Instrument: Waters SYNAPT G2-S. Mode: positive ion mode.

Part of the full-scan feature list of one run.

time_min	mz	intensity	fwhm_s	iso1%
12.62	180.609	5.2e2	8	-
12.62	118.464	5.2e2	11	-
12.63	115.698	2.4e3	10	-
12.63	115.782	1.9e3	12	-
12.63	115.676	1.6e3	14	-
12.63	115.724	1.5e3	14	-
12.63	115.801	1.4e3	8	-
12.63	182.676	1.3e3	18	-
12.63	113.991	1.2e3	8	-
12.63	115.637	1.2e3	15	-
12.63	182.821	1.2e3	19	-
12.63	182.773	1.1e3	19	-
12.63	182.745	1.1e3	10	-
12.63	182.664	1.0e3	11	-
12.63	610.182	9.9e2	36	-
12.63	182.885	9.9e2	17	-
12.63	113.966	9.0e2	12	-
12.63	180.549	8.5e2	7	-
12.63	182.847	7.2e2	10	-
12.63	116.666	7.2e2	13	-
12.63	113.942	5.3e2	13	-
12.66	114.066	1.3e3	8	-
12.66	186.079	1.1e3	6	-
12.66	114.123	1.0e3	12	-
12.66	114.048	1.0e3	11	-
12.66	182.638	1.0e3	17	-
12.66	115.665	9.3e2	27	-
12.66	114.113	8.9e2	16	-
12.66	283.632	6.5e2	6	-
12.66	182.097	6.1e2	11	-
12.66	114.171	6.1e2	21	-
12.66	114.225	5.6e2	15	-
12.68	115.621	1.3e3	12	-
12.68	180.497	1.1e3	8	-
12.68	114.029	9.2e2	8	-
12.68	182.499	9.1e2	12	-
12.68	113.997	8.9e2	7	-
12.68	114.116	7.9e2	32	-
12.68	114.103	7.8e2	21	-
12.68	115.950	7.3e2	15	-
12.68	182.939	7.0e2	15	-
12.68	114.144	6.9e2	6	-
12.68	182.559	6.8e2	12	-
12.70	182.654	1.5e3	15	-
12.70	114.083	1.2e3	9	-
12.70	180.487	8.6e2	4	-
12.70	182.708	7.1e2	11	-
12.70	182.523	6.7e2	32	-
12.70	182.835	6.6e2	8	-
12.70	180.519	6.5e2	9	-
12.71	114.096	1.0e3	22	-
12.71	116.656	8.4e2	8	-
12.71	180.376	6.5e2	17	-
12.71	180.974	5.4e2	16	-
12.73	114.128	1.1e3	4	-
12.73	114.016	1.1e3	10	-
12.73	114.035	1.0e3	20	-
12.73	113.985	7.7e2	17	-
12.73	114.155	6.6e2	9	-
12.73	180.449	6.1e2	12	-
12.73	180.335	5.0e2	9	-
12.75	180.427	9.1e2	6	-
12.75	115.925	6.8e2	15	-
12.75	182.883	6.6e2	8	-
12.75	180.562	6.6e2	14	-
12.75	182.813	5.9e2	8	-
12.75	115.440	5.9e2	8	-
12.75	114.079	5.8e2	10	-
12.77	114.134	8.0e2	14	-
12.77	182.969	5.7e2	6	-
12.78	114.140	6.4e2	12	-
12.78	182.127	6.3e2	5	-
12.78	180.541	5.8e2	21	-
12.78	182.895	5.2e2	9	-
12.78	180.357	5.1e2	17	-
12.78	115.257	5.0e2	15	-
12.80	114.131	8.7e2	4	-
12.80	116.755	5.7e2	6	-
12.82	114.041	1.1e3	18	-
12.82	180.526	9.8e2	8	-
12.82	182.642	7.1e2	13	-
12.82	114.011	5.7e2	10	-
12.82	161.980	5.2e2	11	-
12.82	182.905	4.9e2	6	-
12.83	115.689	8.1e2	6	-
12.83	182.105	6.4e2	9	-
12.83	182.650	6.2e2	8	-
12.83	180.419	5.9e2	11	-
12.83	182.788	5.5e2	9	-
12.83	114.198	5.3e2	9	-
12.85	115.478	8.1e2	5	-
12.85	114.151	7.2e2	27	-
12.85	114.063	7.0e2	9	-
12.85	115.431	6.8e2	15	-
12.87	182.797	6.4e2	14	-
12.87	182.765	5.9e2	7	-
12.89	115.837	9.9e2	16	-
12.89	115.777	9.3e2	14	-
12.89	114.144	8.3e2	10	-
12.89	115.334	5.8e2	10	-
